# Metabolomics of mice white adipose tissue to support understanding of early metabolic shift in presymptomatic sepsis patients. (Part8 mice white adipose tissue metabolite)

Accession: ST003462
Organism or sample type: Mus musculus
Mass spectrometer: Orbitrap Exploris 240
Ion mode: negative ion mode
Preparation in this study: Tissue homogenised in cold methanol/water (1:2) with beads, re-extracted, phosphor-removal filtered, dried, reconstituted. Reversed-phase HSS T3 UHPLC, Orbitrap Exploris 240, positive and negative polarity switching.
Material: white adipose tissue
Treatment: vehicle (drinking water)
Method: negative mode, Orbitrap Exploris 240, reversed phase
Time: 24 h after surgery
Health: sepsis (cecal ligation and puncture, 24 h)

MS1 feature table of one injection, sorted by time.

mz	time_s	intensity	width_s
438.129	640	3.8e4	3
285.853	640	3.3e4	7
306.908	640	3.2e4	34
602.765	640	3.2e4	8
161.885	640	3.1e4	5
102.934	640	7.6e4	6
428.100	640	6.0e4	4
463.890	640	3.6e4	11
608.736	640	3.4e4	17
624.755	641	5.0e4	120
414.851	641	3.4e4	20
223.901	641	1.3e5	10
496.790	641	3.6e4	32
557.813	641	3.3e4	22
102.934	643	7.6e4	5
284.878	643	3.2e4	9
178.904	643	3.2e4	11
405.849	643	3.1e4	7
214.880	643	3.1e4	12
513.311	643	1.2e5	4
355.850	643	4.3e4	20
181.908	643	3.8e4	13
209.919	643	3.7e4	3
535.807	643	3.4e4	13
100.953	643	3.2e4	21
557.871	643	3.1e4	9
494.815	644	3.6e4	5
219.950	645	9.8e4	10
365.884	645	4.3e4	13
417.849	645	3.8e4	5
690.750	645	3.6e4	18
477.778	645	3.4e4	15
659.751	645	3.1e4	6
147.935	645	3.1e4	26
127.942	645	4.2e4	12
616.768	645	4.1e4	5
176.949	645	3.5e4	14
348.839	645	3.5e4	24
488.780	645	3.4e4	9
214.926	645	3.4e4	11
141.936	646	3.2e4	18
394.817	647	3.6e4	24
507.876	647	3.4e4	15
204.897	647	3.2e4	16
260.902	647	3.2e4	20
257.919	647	4.4e4	47
256.921	648	3.5e4	10
320.833	648	3.1e4	12
146.884	648	3.1e4	8
321.211	649	1.0e5	5
344.864	649	4.0e4	11
276.896	649	3.8e4	42
166.994	649	3.1e4	17
530.792	649	3.8e4	21
335.882	649	3.2e4	3
738.767	650	5.6e4	53
672.780	650	5.6e4	13
474.781	650	4.0e4	7
518.831	650	4.0e4	19
452.923	650	3.8e4	52
251.915	650	3.4e4	18
550.800	650	3.3e4	19
246.908	651	3.2e4	6
437.814	651	3.1e4	5
219.951	651	1.0e5	7
557.337	651	8.2e4	5
417.849	651	3.3e4	9
678.797	652	3.9e4	11
89.941	652	3.8e4	18
349.867	653	4.4e4	7
790.694	653	3.1e4	5
157.863	653	3.1e4	20
102.933	653	8.5e4	5
557.813	653	3.6e4	5
594.839	653	3.2e4	12
180.919	653	3.1e4	6
778.711	654	4.1e4	15
204.974	654	3.3e4	11
223.901	655	1.3e5	9
330.827	655	3.9e4	8
340.203	655	3.9e4	43
539.826	655	3.3e4	27
214.926	655	3.3e4	5
147.939	655	3.1e4	32
99.926	656	1.2e5	5
184.856	656	5.4e4	69
83.931	656	4.3e4	24
793.691	656	3.9e4	16
218.869	656	3.6e4	5
171.947	656	3.3e4	7
132.923	656	3.1e4	12
219.951	657	9.8e4	7
601.363	657	5.3e4	5
480.811	657	4.8e4	103
159.887	657	3.8e4	37
860.677	657	3.7e4	14
147.942	657	3.1e4	18
507.876	657	3.1e4	7
624.707	658	4.5e4	39
355.849	658	3.6e4	13
117.000	658	3.3e4	9
347.841	658	3.1e4	10
173.876	659	3.6e4	5
557.871	659	3.6e4	6
308.864	659	3.5e4	14
608.736	659	3.3e4	21
748.723	660	3.9e4	11
123.911	660	3.2e4	20
124.891	661	3.5e4	11
324.908	661	4.2e4	28
403.849	661	3.8e4	4
575.975	661	3.5e4	5
262.858	661	3.3e4	5
690.749	661	3.3e4	9
463.890	662	4.2e4	17
147.947	662	3.8e4	28
594.838	662	3.5e4	10
130.984	663	3.6e4	3
611.717	663	3.5e4	6
126.905	663	3.4e4	5
271.228	663	4.8e4	4
414.851	663	3.1e4	13
208.977	663	3.1e4	14
214.880	664	3.6e4	33
276.896	665	3.1e4	9
372.901	665	3.8e4	22
302.874	665	3.7e4	56
556.720	665	3.7e4	41
566.346	665	3.3e4	4
219.950	666	1.2e5	10
241.914	666	4.9e4	7
174.926	666	4.6e4	24
83.931	666	3.7e4	6
285.853	666	3.4e4	22
141.936	666	3.3e4	14
121.904	667	6.0e4	11
102.934	667	8.5e4	6
126.874	667	4.4e4	137
112.988	667	4.0e4	3
451.808	667	3.2e4	28
178.904	668	4.1e4	50
343.893	668	3.3e4	38
204.974	668	3.1e4	18
118.993	669	4.9e4	16
348.839	669	4.5e4	46
517.779	670	4.2e4	23
297.925	670	3.9e4	25
133.904	670	3.7e4	116
579.812	670	3.4e4	20
223.902	670	1.2e5	17
624.755	670	4.6e4	16
238.858	670	4.4e4	101
860.679	670	3.5e4	9
362.941	671	5.6e4	112
306.908	671	4.0e4	13
535.807	671	3.8e4	22
158.939	671	3.7e4	22
327.906	672	3.9e4	4
319.890	672	3.8e4	28
616.768	672	3.6e4	7
550.799	672	3.5e4	7
180.919	672	3.5e4	7
102.934	672	7.8e4	11
690.750	674	4.8e4	22
176.949	674	3.9e4	15
204.897	674	3.7e4	16
192.890	674	3.3e4	8
562.777	674	3.3e4	5
483.792	674	3.2e4	15
219.951	674	1.1e5	13
477.778	674	4.2e4	16
748.724	674	3.8e4	14
417.849	674	3.6e4	49
372.900	674	3.3e4	11
330.827	674	3.3e4	5
157.863	674	3.1e4	18
518.831	675	3.5e4	14
117.000	675	3.2e4	7
667.704	675	3.1e4	9
305.870	676	4.0e4	40
146.884	676	3.6e4	14
141.936	676	3.1e4	5
398.887	676	3.1e4	29
223.901	676	1.2e5	7
127.942	676	5.3e4	36
342.854	676	5.2e4	81
346.864	676	4.9e4	124
241.914	676	4.4e4	7
174.951	676	4.0e4	51
256.867	676	3.8e4	11
171.947	676	3.3e4	6
248.922	676	3.1e4	30
557.871	677	4.2e4	22
325.907	677	3.8e4	38
778.711	677	3.7e4	6
189.889	677	3.6e4	7
131.944	677	3.1e4	49
673.742	678	4.3e4	149
496.790	678	3.4e4	5
262.858	678	3.3e4	14
349.903	679	5.2e4	262
328.891	679	3.4e4	11
256.921	679	3.1e4	11
541.824	680	4.7e4	42
221.842	680	3.3e4	36
602.765	680	3.2e4	12
357.922	680	4.5e4	50
619.767	681	5.9e4	59
320.834	682	3.5e4	19
189.940	682	3.4e4	8
557.813	682	3.7e4	9
591.762	682	3.7e4	3
550.799	682	3.6e4	17
204.974	682	3.2e4	5
641.776	682	3.1e4	8
544.819	683	3.8e4	27
203.074	683	3.1e4	9
162.934	684	3.4e4	11
538.826	684	3.2e4	7
483.792	684	3.2e4	10
89.941	684	3.2e4	20
132.923	684	3.8e4	64
128.871	684	3.4e4	9
159.887	685	4.2e4	39
288.936	685	4.1e4	41
176.949	686	3.2e4	15
283.856	686	5.1e4	10
147.947	686	4.4e4	6
624.755	686	4.3e4	4
365.884	686	3.8e4	43
535.807	686	3.7e4	24
165.894	686	3.5e4	5
219.951	687	1.2e5	9
477.778	687	3.7e4	7
451.808	687	3.6e4	5
344.864	687	3.6e4	14
790.696	687	3.5e4	26
766.695	687	3.5e4	24
223.901	688	1.2e5	32
102.934	688	8.6e4	9
325.907	688	4.1e4	12
218.952	688	3.9e4	24
481.793	688	3.6e4	9
186.888	688	3.3e4	5
426.104	688	3.2e4	6
455.786	688	3.5e4	8
191.946	688	3.5e4	42
117.000	688	3.2e4	6
450.843	689	3.4e4	24
260.902	689	3.1e4	17
538.826	690	3.4e4	4
182.902	690	4.2e4	32
539.825	690	3.7e4	9
333.864	690	3.5e4	29
404.954	690	3.5e4	7
641.776	691	3.2e4	10
544.818	692	4.4e4	17
372.901	692	3.6e4	13
102.933	692	5.9e4	3
390.873	692	5.1e4	25
327.906	692	3.8e4	20
248.922	692	3.6e4	18
618.735	692	3.3e4	10
608.735	692	3.1e4	7
518.831	693	4.1e4	25
124.891	693	4.0e4	43
667.705	693	3.2e4	12
394.818	693	3.8e4	49
507.876	693	3.5e4	24
101.981	693	3.5e4	22
678.796	694	4.0e4	11
271.228	695	4.3e4	6
191.946	695	3.2e4	5
102.934	695	8.4e4	9
224.909	695	4.7e4	68
305.910	696	3.3e4	5
617.768	697	4.4e4	5
343.893	697	3.5e4	8
256.867	697	3.8e4	36
748.724	697	3.6e4	16
228.897	697	3.3e4	20
114.949	697	3.3e4	16
822.726	697	3.1e4	7
522.776	698	3.2e4	23
519.778	699	4.3e4	104
539.825	699	3.3e4	13
550.799	700	3.9e4	5
159.009	700	3.7e4	7
141.936	700	3.7e4	9
756.740	700	3.1e4	8
339.233	701	5.4e4	5
306.908	701	4.3e4	7
340.203	701	3.5e4	10
318.891	701	3.4e4	7
214.880	701	3.6e4	28
166.994	701	3.6e4	41
455.787	701	3.5e4	3
147.947	701	3.3e4	9
860.678	702	5.6e4	3
657.749	702	5.2e4	160
414.851	702	3.8e4	21
372.900	702	3.4e4	3
602.765	702	3.3e4	6
104.929	703	4.9e4	193
170.833	703	3.8e4	22
541.824	703	3.5e4	15
790.696	703	4.6e4	10
483.792	703	3.1e4	9
344.865	704	3.5e4	4
679.705	704	3.3e4	8
530.792	705	4.0e4	9
681.059	705	1.1e5	5
134.988	705	3.3e4	8
290.890	705	3.3e4	39
260.902	705	3.1e4	11
680.058	706	1.5e5	5
670.029	706	1.1e5	5
654.806	706	4.6e4	155
189.940	706	3.3e4	15
464.163	706	3.2e4	4
127.942	707	5.2e4	30
186.934	707	4.5e4	30
174.926	707	4.3e4	36
83.931	707	4.1e4	14
241.914	707	4.1e4	7
171.947	707	4.0e4	10
147.935	707	3.5e4	30
454.135	707	3.1e4	4
222.951	707	1.2e5	205
212.921	707	5.3e4	15
477.778	707	3.7e4	26
403.849	707	3.4e4	16
192.890	707	3.2e4	11
219.951	708	1.0e5	26
308.864	708	5.0e4	43
398.887	708	3.6e4	9
594.838	708	3.5e4	24
147.939	709	3.9e4	37
314.848	709	3.6e4	10
340.203	709	3.4e4	7
221.842	709	3.1e4	8
544.818	709	5.0e4	45
288.936	709	3.9e4	7
372.900	709	3.7e4	11
100.953	709	3.1e4	7
778.711	710	4.1e4	22
365.884	710	4.0e4	26
455.786	710	3.3e4	5
302.874	711	4.6e4	36
550.799	711	3.6e4	13
611.717	711	3.4e4	9
318.891	711	3.3e4	12
136.906	711	3.3e4	24
321.889	711	3.2e4	4
466.796	711	3.1e4	7
463.891	712	3.8e4	17
146.884	712	3.4e4	49
264.889	712	3.3e4	16
319.890	712	3.1e4	5
468.816	713	4.2e4	83
617.768	713	3.9e4	22
223.901	713	1.0e5	3
535.807	713	3.5e4	5
450.841	713	3.1e4	12
218.952	714	3.6e4	19
343.893	714	3.4e4	26
451.808	714	3.2e4	33
624.707	714	4.5e4	26
530.792	714	4.2e4	7
305.870	714	4.1e4	41
204.897	714	3.2e4	24
219.951	715	9.4e4	3
208.977	715	3.7e4	6
348.839	715	3.4e4	23
154.974	715	3.3e4	9
102.933	716	7.3e4	3
159.887	716	3.5e4	20
223.901	716	1.4e5	8
174.926	716	5.5e4	7
176.949	716	4.5e4	17
309.857	716	4.5e4	73
398.887	716	4.4e4	5
426.829	716	4.2e4	130
271.874	716	4.2e4	11
141.936	716	3.9e4	53
790.695	716	3.5e4	4
414.851	716	3.5e4	15
244.884	716	3.5e4	20
328.891	716	3.4e4	15
561.866	716	3.2e4	7
219.950	717	1.1e5	18
121.923	717	4.8e4	97
89.941	717	4.4e4	41
297.925	717	3.6e4	32
114.949	717	3.5e4	12
251.915	717	3.4e4	20
189.889	717	3.4e4	31
463.890	718	4.4e4	5
330.827	718	4.0e4	18
100.953	718	3.3e4	5
